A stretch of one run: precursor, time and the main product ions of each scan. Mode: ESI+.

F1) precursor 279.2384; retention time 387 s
peaks = {135.1196: 21, 131.0882: 20, 123.1196: 18, 121.1030: 18, 109.1028: 36, 107.0880: 18, 95.0874: 82, 93.0709: 22, 81.0721: 100, 67.0564: 23}

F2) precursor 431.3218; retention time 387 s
peaks = {397.3207: 41, 280.2719: 26, 251.2428: 21, 189.1316: 44, 163.0761: 26, 149.0993: 100, 145.0632: 79, 109.1033: 17, 106.0522: 43, 95.0874: 17}

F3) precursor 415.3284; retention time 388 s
peaks = {415.3266: 100, 397.3180: 59, 175.1512: 35, 175.1143: 26, 161.1363: 24, 161.1003: 30, 147.1192: 31, 135.1208: 39, 133.1043: 31, 107.0876: 25}

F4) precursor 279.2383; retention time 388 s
peaks = {135.1198: 14, 131.0882: 20, 121.1027: 13, 109.1034: 30, 107.0876: 19, 95.0877: 100, 93.0716: 23, 81.0721: 84, 79.0562: 20, 67.0570: 33}

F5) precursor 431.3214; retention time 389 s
peaks = {309.2645: 17, 280.2707: 45, 251.2445: 23, 233.2326: 18, 163.0747: 28, 149.1356: 16, 149.0990: 20, 145.0643: 100, 116.0367: 18, 106.0520: 55}

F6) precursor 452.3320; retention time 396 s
peaks = {450.3040: 34, 450.2650: 29, 449.2955: 52, 317.2023: 29, 255.1653: 24, 217.1153: 24, 163.1372: 51, 155.0736: 100, 145.1245: 43, 89.0614: 38}

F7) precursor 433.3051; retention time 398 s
peaks = {355.2709: 69, 337.2605: 28, 310.2682: 25, 309.2659: 100, 271.2132: 35, 253.2015: 38, 199.1528: 25, 149.1361: 32, 147.1199: 25, 145.1046: 61}

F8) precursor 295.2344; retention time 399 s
peaks = {277.2221: 35, 215.0272: 34, 179.1475: 55, 151.1148: 100, 135.1205: 34, 119.0879: 33, 105.0725: 41, 95.0879: 36, 93.0719: 62, 81.0727: 34}

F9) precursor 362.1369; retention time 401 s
peaks = {215.0282: 6, 197.0179: 4, 164.0828: 11, 163.0796: 100, 106.0399: 8, 105.0362: 100}

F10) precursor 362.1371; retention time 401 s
peaks = {243.1048: 4, 215.0284: 5, 164.0829: 11, 163.0798: 100, 106.0391: 8, 105.0361: 96}

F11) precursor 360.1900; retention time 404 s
peaks = {164.0831: 10, 163.0797: 100, 106.0400: 5, 105.0361: 80}

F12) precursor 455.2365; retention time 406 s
peaks = {455.2373: 100, 453.3135: 20, 399.1726: 12, 397.2782: 6, 165.0952: 8, 149.0999: 6, 147.1210: 8, 133.1032: 7, 125.0975: 6, 95.0879: 6}

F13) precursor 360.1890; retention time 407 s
peaks = {164.0823: 11, 163.0792: 100, 149.1360: 6, 135.1190: 5, 133.1042: 4, 121.1042: 4, 109.1024: 4, 106.0398: 5, 105.0360: 92, 95.0862: 6}

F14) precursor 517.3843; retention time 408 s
peaks = {517.3845: 100, 515.3707: 22, 451.2398: 1, 407.2148: 2, 247.2106: 1, 227.1333: 2, 133.0891: 2, 121.1055: 1, 121.0674: 2, 89.0629: 2}

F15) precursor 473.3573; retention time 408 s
peaks = {473.3569: 100, 471.3427: 21, 437.2981: 1, 165.0965: 2, 159.1214: 1, 155.0150: 2, 149.1008: 1, 135.1212: 1, 98.9857: 1, 95.0875: 1}

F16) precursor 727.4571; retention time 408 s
peaks = {727.4541: 100, 725.4572: 4, 451.2435: 4, 407.2130: 4, 291.2394: 5, 247.2110: 5, 177.1171: 6, 144.0808: 4, 133.0890: 9, 89.0621: 5}

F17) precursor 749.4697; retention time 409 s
peaks = {749.4683: 100, 360.3071: 5, 359.3042: 38, 341.2923: 7, 291.2408: 5, 247.2117: 6, 177.1167: 6, 149.1361: 4, 133.0897: 9, 89.0625: 4}

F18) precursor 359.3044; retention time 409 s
peaks = {359.3057: 39, 163.1536: 41, 149.1370: 83, 135.1208: 100, 133.1045: 29, 121.1048: 62, 109.1039: 52, 107.0886: 48, 95.0877: 60, 81.0726: 35}

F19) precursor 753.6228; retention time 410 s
peaks = {750.4732: 15, 749.9716: 21, 360.3084: 29, 359.3048: 100, 341.2936: 16, 323.2826: 10, 249.1919: 8, 195.1433: 10, 163.1529: 8, 149.1366: 11}

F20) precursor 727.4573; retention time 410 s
peaks = {727.4560: 100, 725.4645: 3, 451.2430: 2, 291.2404: 3, 247.2128: 4, 177.1173: 4, 166.0954: 3, 144.0815: 3, 133.0896: 7, 89.0623: 4}

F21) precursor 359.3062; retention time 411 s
peaks = {359.3068: 36, 195.1440: 27, 163.1534: 42, 149.1373: 81, 135.1210: 100, 121.1049: 60, 109.1041: 46, 107.0890: 44, 95.0886: 53, 81.0729: 27}

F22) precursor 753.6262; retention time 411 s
peaks = {750.4764: 8, 749.9756: 11, 360.3098: 29, 359.3064: 100, 341.2950: 16, 323.2841: 10, 249.1931: 8, 195.1445: 10, 163.1537: 9, 149.1374: 11}

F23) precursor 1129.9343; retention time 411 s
peaks = {361.3125: 3, 360.3096: 26, 359.3064: 100, 342.2983: 3, 341.2952: 13, 323.2841: 4}

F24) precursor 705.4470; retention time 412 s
peaks = {705.4456: 100, 702.4338: 3, 451.2448: 3, 291.2416: 3, 247.2137: 4, 177.1181: 4, 166.0960: 2, 144.0820: 3, 133.0905: 6, 89.0627: 3}

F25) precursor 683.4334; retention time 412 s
peaks = {683.4317: 100, 680.4235: 3, 451.2433: 3, 291.2421: 3, 247.2139: 4, 177.1178: 4, 166.0956: 3, 144.0819: 3, 133.0903: 7, 89.0630: 3}

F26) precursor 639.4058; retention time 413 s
peaks = {639.4048: 100, 637.3801: 3, 636.3944: 4, 451.2459: 2, 291.2417: 3, 247.2151: 4, 177.1193: 3, 144.0821: 3, 133.0902: 5, 89.0629: 3}

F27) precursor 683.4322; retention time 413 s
peaks = {683.4325: 100, 681.4377: 3, 680.4257: 4, 451.2460: 3, 291.2430: 3, 247.2145: 5, 177.1183: 3, 144.0822: 4, 133.0905: 7, 89.0627: 4}

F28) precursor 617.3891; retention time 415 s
peaks = {617.3886: 100, 614.3820: 3, 558.0325: 5, 540.0213: 13, 478.0018: 5, 320.2375: 3, 319.2342: 15, 247.2131: 4, 177.1174: 3, 133.0900: 5}

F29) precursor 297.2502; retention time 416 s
peaks = {170.1309: 10, 169.1272: 100, 155.1481: 25, 135.1202: 17, 121.1042: 9, 109.1040: 18, 107.0877: 12, 95.0880: 36, 93.0723: 9, 81.0730: 25}

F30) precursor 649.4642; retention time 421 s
peaks = {649.4645: 100, 647.9040: 1, 647.4195: 6, 646.9099: 6, 646.4075: 8, 319.2310: 1, 291.2391: 2, 247.2128: 1, 133.0896: 1, 103.0410: 3}

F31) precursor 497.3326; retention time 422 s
peaks = {497.3323: 100, 495.3279: 5, 494.8266: 4, 494.3256: 6, 241.2235: 6, 177.1167: 3, 155.0146: 13, 133.0888: 5, 98.9869: 4, 89.0619: 4}

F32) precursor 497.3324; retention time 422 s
peaks = {497.3323: 100, 495.3308: 4, 494.8255: 4, 494.3223: 4, 241.2228: 6, 177.1166: 3, 155.0143: 12, 133.0888: 6, 98.9873: 4, 89.0614: 4}

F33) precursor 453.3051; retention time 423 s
peaks = {453.3050: 100, 450.8005: 8, 450.2972: 11, 241.2229: 8, 203.1846: 12, 201.1689: 9, 189.1688: 13, 163.1514: 8, 161.1356: 7, 111.0832: 6}

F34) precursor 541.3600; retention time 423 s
peaks = {541.3600: 100, 539.3618: 3, 538.8503: 2, 538.3502: 4, 242.2261: 1, 241.2225: 7, 177.1167: 3, 144.0808: 2, 133.0892: 5, 89.0619: 3}

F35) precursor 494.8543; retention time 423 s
peaks = {493.3220: 29, 241.2228: 77, 177.1163: 51, 166.0965: 17, 165.0951: 69, 155.0141: 100, 133.0897: 86, 98.9873: 39, 89.0615: 65, 85.1041: 18}

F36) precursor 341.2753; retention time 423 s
peaks = {341.2743: 100, 339.3278: 15, 339.2285: 22, 338.3250: 5, 321.2209: 4, 269.3094: 22, 268.3055: 17, 163.0805: 7, 105.0359: 5, 95.0879: 4}

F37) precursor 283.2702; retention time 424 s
peaks = {149.1370: 72, 139.1153: 48, 135.1205: 100, 121.1046: 88, 107.0882: 72, 97.1032: 58, 97.0672: 55, 95.0879: 83, 93.0722: 77, 83.0880: 75}

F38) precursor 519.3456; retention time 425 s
peaks = {519.3458: 100, 517.3832: 53, 516.8375: 3, 516.3354: 4, 177.1176: 4, 144.0801: 2, 133.0896: 4, 89.0614: 3}

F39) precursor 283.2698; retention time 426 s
peaks = {149.1359: 68, 135.1202: 100, 121.1038: 89, 107.0883: 81, 97.1029: 64, 97.0666: 52, 95.0874: 66, 93.0722: 73, 83.0878: 70, 81.0722: 52}

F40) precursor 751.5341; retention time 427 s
peaks = {751.5346: 100, 749.5169: 3}

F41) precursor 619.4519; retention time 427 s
peaks = {619.4526: 100, 617.4368: 6, 558.0287: 2, 540.0170: 5, 477.9996: 2, 476.0045: 1, 455.9963: 1, 415.9806: 1, 413.9845: 1, 393.9793: 1}

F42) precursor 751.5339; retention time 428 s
peaks = {751.5341: 100, 749.5176: 1}

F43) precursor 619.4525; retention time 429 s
peaks = {619.4533: 100, 617.4369: 3, 558.0288: 1, 540.0175: 4, 478.0000: 1, 476.0037: 1, 455.9985: 1, 393.9796: 1}

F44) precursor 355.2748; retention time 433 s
peaks = {309.2656: 70, 215.1840: 100, 201.1689: 42, 199.1530: 40, 161.1359: 29, 159.1216: 43, 147.1202: 66, 145.1046: 42, 133.1042: 37, 107.0885: 44}

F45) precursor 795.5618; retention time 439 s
peaks = {795.5617: 100, 501.2704: 1}

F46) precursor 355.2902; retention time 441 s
peaks = {355.2904: 100, 215.1848: 11, 161.1364: 11, 149.1360: 10, 147.1204: 17, 135.1202: 16, 133.1042: 12, 121.1036: 11, 109.1033: 10, 107.0877: 12}

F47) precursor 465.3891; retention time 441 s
peaks = {463.3137: 12, 447.3400: 28, 446.3370: 100, 428.3272: 23, 177.1180: 20, 165.0948: 82, 133.0893: 54, 125.0995: 9, 89.0618: 54, 85.1028: 14}

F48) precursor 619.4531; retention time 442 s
peaks = {619.4534: 100, 540.0176: 1, 478.0011: 1}

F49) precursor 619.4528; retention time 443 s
peaks = {619.4531: 100, 558.0297: 1, 540.0178: 2, 478.0005: 1}

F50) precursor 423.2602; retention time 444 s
peaks = {237.0578: 5, 199.0047: 15, 181.9975: 4, 180.9941: 100, 162.9831: 34, 152.9982: 44, 134.9871: 10}

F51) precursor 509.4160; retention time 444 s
peaks = {507.3228: 26, 327.2093: 11, 296.1993: 14, 283.1852: 12, 183.2147: 9, 177.1171: 37, 133.0889: 100, 89.0618: 90, 85.1034: 17, 71.0873: 10}

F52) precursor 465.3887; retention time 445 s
peaks = {463.3142: 13, 283.1812: 17, 195.1263: 9, 177.1156: 38, 151.0820: 11, 134.0928: 10, 133.0889: 92, 89.0619: 100, 85.1037: 27, 71.0873: 15}

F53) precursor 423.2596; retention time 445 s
peaks = {237.0585: 4, 199.0049: 17, 181.9963: 4, 180.9940: 100, 162.9830: 36, 152.9983: 50, 134.9866: 10, 133.0889: 9, 89.0620: 12, 85.1032: 4}

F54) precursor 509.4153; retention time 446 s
peaks = {507.3270: 22, 327.2082: 9, 283.1810: 11, 183.2159: 11, 177.1154: 41, 133.0889: 100, 90.0654: 8, 89.0618: 96, 85.1029: 26, 71.0877: 11}

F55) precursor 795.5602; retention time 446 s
peaks = {795.5608: 100}

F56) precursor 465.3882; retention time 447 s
peaks = {463.3109: 15, 283.1786: 7, 239.1538: 11, 195.1281: 8, 177.1163: 23, 165.0945: 16, 133.0886: 84, 89.0617: 100, 85.1033: 25, 71.0876: 16}

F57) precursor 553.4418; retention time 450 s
peaks = {551.4022: 11, 551.3698: 11, 371.2380: 10, 183.2157: 10, 177.1163: 41, 134.0921: 7, 133.0885: 100, 89.0618: 76, 85.1032: 17, 71.0873: 9}

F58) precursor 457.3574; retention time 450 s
peaks = {457.3575: 100, 455.3568: 4, 438.3564: 1, 437.3520: 2, 399.3165: 3, 247.1744: 1, 233.1584: 1, 229.1638: 3, 207.1803: 3, 189.1699: 2}

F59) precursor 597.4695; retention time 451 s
peaks = {595.3947: 13, 595.2639: 66, 594.4121: 13, 531.3951: 17, 375.1492: 18, 183.2150: 15, 177.1154: 39, 133.0882: 100, 89.0621: 61, 85.1027: 19}

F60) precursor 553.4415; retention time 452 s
peaks = {551.3481: 52, 551.2725: 16, 550.3898: 14, 487.3701: 9, 327.2114: 18, 183.2133: 14, 177.1157: 47, 133.0883: 100, 89.0619: 75, 85.1030: 16}

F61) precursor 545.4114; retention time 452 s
peaks = {545.4126: 100, 543.3972: 3, 487.3694: 1}

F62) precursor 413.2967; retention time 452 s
peaks = {413.2991: 100, 411.3137: 5, 355.2847: 3, 151.0783: 1, 109.1016: 1}

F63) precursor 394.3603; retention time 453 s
peaks = {377.3297: 9, 195.1267: 72, 177.1170: 8, 163.1514: 8, 151.1001: 13, 134.0926: 8, 133.0881: 93, 107.0731: 11, 89.0613: 100, 85.1040: 9}

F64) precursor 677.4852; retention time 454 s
peaks = {677.4817: 100, 675.4694: 1, 620.4509: 1, 619.4523: 1, 355.2895: 1}

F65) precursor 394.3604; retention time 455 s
peaks = {195.1268: 57, 177.1152: 12, 151.0997: 26, 134.0909: 10, 133.0887: 87, 109.1042: 10, 107.0721: 12, 89.0618: 100, 85.1021: 13, 71.0867: 17}

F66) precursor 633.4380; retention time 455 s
peaks = {631.4514: 77, 631.2532: 22, 630.2521: 56, 576.4286: 21, 575.4228: 100, 317.1781: 22}

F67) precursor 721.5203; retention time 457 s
peaks = {721.5201: 100, 719.5002: 2, 719.4457: 2, 718.4808: 1, 718.4266: 1}

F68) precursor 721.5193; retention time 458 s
peaks = {721.5199: 100, 719.4472: 3, 718.5544: 1, 718.4764: 1}

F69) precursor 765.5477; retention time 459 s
peaks = {765.5472: 100, 763.5076: 1, 762.4919: 1}

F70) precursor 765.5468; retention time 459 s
peaks = {765.5469: 100, 763.4825: 1, 762.5189: 1, 133.0898: 1}

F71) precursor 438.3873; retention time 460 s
peaks = {239.1531: 13, 195.1262: 6, 177.1158: 9, 154.0533: 29, 151.0773: 6, 137.0442: 8, 136.0419: 100, 133.0889: 26, 109.1046: 7, 89.0614: 21}

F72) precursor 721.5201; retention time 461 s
peaks = {721.5194: 100, 719.4608: 1, 718.4681: 1}

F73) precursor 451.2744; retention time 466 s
peaks = {451.2762: 100, 449.4144: 6, 449.3225: 12, 448.3271: 5, 435.3321: 4, 395.2131: 9, 323.2583: 4, 151.0772: 4, 133.0893: 8, 89.0602: 5}

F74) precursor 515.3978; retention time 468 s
peaks = {515.3995: 100, 513.3641: 11, 512.4811: 1, 482.8186: 2, 386.3852: 2, 363.1755: 1, 233.0828: 1, 231.0379: 1, 151.0799: 2, 142.0293: 8}

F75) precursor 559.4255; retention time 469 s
peaks = {559.4259: 100, 557.4044: 7, 557.3001: 3, 556.3879: 3, 555.8855: 1, 543.4146: 1, 455.3532: 1, 454.3463: 1, 261.1511: 1, 109.1001: 1}

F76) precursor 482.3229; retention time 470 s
peaks = {482.3228: 100, 480.5598: 24, 480.3321: 9, 479.3498: 15, 464.3934: 8, 421.2701: 4, 177.1148: 4, 161.1340: 5, 133.0907: 10, 121.1032: 7}

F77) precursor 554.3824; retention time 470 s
peaks = {554.3821: 100, 552.3965: 3, 551.8740: 2, 551.3925: 11, 551.3362: 2, 551.2767: 1, 455.3552: 2, 327.2039: 2, 168.0679: 4, 133.0879: 4}

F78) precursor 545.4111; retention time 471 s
peaks = {545.4124: 100, 543.3799: 3, 543.3510: 2, 542.4195: 1, 506.3451: 1, 371.2469: 1, 284.1314: 1, 182.0526: 1, 150.1314: 1, 117.0938: 1}

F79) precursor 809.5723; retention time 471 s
peaks = {809.5734: 100, 807.5247: 1, 806.5689: 1, 806.5353: 1, 805.6057: 1, 805.5427: 1, 414.3099: 1, 184.0756: 1, 89.0613: 1}

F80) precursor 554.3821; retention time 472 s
peaks = {554.3828: 100, 552.3963: 8, 551.3957: 15, 551.2726: 2, 455.3598: 3, 327.2108: 3, 168.0676: 5, 109.1046: 3, 95.0864: 2, 89.0618: 2}

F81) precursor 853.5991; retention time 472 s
peaks = {853.6012: 100, 851.6078: 2, 851.5516: 5, 850.5709: 3, 850.4977: 2, 849.5797: 2, 425.3546: 1, 184.0797: 1, 173.0232: 2, 133.0895: 1}

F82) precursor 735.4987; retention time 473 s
peaks = {735.4996: 100, 733.4702: 3, 732.5168: 2, 677.4834: 1}

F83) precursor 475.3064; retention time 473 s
peaks = {473.3741: 19, 472.3767: 45, 455.3590: 11, 437.3489: 16, 364.1826: 18, 363.1788: 95, 308.1199: 17, 307.1150: 100, 252.0557: 15, 251.0518: 84}

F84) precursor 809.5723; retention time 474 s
peaks = {809.5715: 100, 807.5554: 6, 807.5024: 4, 806.5500: 3, 806.5162: 2, 806.4464: 1, 806.3973: 1, 805.5684: 1, 184.0753: 1, 149.0995: 1}

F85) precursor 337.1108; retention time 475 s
peaks = {337.1091: 31, 335.2660: 21, 279.1980: 39, 149.0997: 10, 131.0880: 13, 121.0668: 15, 109.0663: 100, 95.0887: 8, 95.0511: 15, 93.0737: 10}

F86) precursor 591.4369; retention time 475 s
peaks = {591.4438: 5, 589.4388: 72, 429.3792: 3, 413.3768: 4, 412.3735: 30, 411.3700: 100}

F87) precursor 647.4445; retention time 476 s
peaks = {647.4450: 100, 645.4609: 4, 645.4063: 2, 644.4437: 2, 644.3989: 1, 590.4470: 1, 589.4371: 3, 386.3876: 2, 221.1190: 1, 195.1031: 1}

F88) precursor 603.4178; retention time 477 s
peaks = {603.4179: 100, 601.5161: 1, 601.4257: 5, 600.4330: 3, 600.3733: 1, 546.4183: 2, 545.4127: 4, 545.3552: 1, 357.2893: 1, 123.1200: 1}

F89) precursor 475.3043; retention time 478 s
peaks = {473.3360: 23, 472.3416: 47, 419.2467: 10, 364.1833: 29, 363.1768: 70, 308.1183: 21, 307.1138: 100, 252.0546: 13, 251.0516: 74, 227.1315: 7}

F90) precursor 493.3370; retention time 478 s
peaks = {493.3379: 100, 491.3987: 12, 491.3419: 32, 490.3979: 23, 450.3109: 11, 449.3080: 22, 441.2204: 13, 439.2041: 7, 363.1787: 12, 307.1169: 6}

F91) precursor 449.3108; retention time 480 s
peaks = {449.3097: 100, 447.3022: 4, 447.2255: 2, 446.3124: 2, 363.2660: 2, 362.2628: 3, 165.0927: 2, 161.1357: 1, 149.1360: 2, 95.0876: 1}

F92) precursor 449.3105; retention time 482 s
peaks = {449.3117: 100, 447.3024: 8, 447.2410: 7, 411.3338: 6, 321.2441: 8, 165.0957: 8, 111.1182: 5}

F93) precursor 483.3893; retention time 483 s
peaks = {483.3889: 100, 481.5573: 6, 481.3702: 15, 481.3183: 9, 480.5561: 8, 480.3647: 3, 464.3945: 3, 453.3786: 5, 208.1355: 3, 135.1202: 3}

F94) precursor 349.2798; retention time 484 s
peaks = {349.2801: 100, 331.2639: 9, 303.2718: 6, 295.2244: 7, 294.2196: 13, 293.2152: 88, 180.1502: 10, 179.1461: 87, 123.0824: 92, 109.0665: 13}

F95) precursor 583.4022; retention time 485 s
peaks = {583.4034: 100, 581.4005: 3, 580.8646: 1, 580.3855: 3, 563.3871: 1, 558.0212: 1, 505.3521: 1, 447.2982: 1, 389.2578: 1, 117.0920: 1}

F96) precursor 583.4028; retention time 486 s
peaks = {583.4030: 100, 581.3923: 5, 580.4225: 2, 580.3726: 2, 263.9994: 3, 262.9990: 6, 235.0005: 1, 180.9915: 3, 175.1335: 2, 158.1195: 2}

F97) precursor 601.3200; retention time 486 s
peaks = {601.3207: 100, 599.4217: 6, 545.2570: 17, 528.2506: 5, 527.2467: 13, 499.2527: 10, 471.1830: 10, 315.1023: 33, 259.0388: 14, 179.0708: 12}

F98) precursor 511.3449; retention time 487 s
peaks = {511.3471: 100, 509.3539: 15, 509.2914: 7, 508.3880: 11, 508.3297: 7, 197.0857: 8, 149.1320: 8, 142.0278: 6, 133.0877: 8, 81.0719: 8}

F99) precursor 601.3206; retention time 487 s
peaks = {601.3204: 100, 545.2581: 17, 527.2472: 20, 499.2515: 12, 471.1831: 11, 443.1883: 5, 316.1038: 5, 315.1016: 41, 259.0385: 18, 179.0708: 14}

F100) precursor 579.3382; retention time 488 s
peaks = {319.0634: 14, 264.0017: 8, 262.9994: 100, 244.9877: 19, 237.0572: 9, 235.0045: 33, 219.0101: 10, 216.9935: 9, 199.0041: 10, 180.9927: 50}

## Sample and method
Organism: Mus musculus
Acquired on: impact
Preparation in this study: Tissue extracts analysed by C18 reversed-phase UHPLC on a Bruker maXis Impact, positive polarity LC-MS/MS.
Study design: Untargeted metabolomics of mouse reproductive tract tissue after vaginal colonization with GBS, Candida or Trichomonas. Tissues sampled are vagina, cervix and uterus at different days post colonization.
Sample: treatment: Trichomonas colonization; material: vagina; method: C18 RP-UHPLC positive maXis Impact
Tags: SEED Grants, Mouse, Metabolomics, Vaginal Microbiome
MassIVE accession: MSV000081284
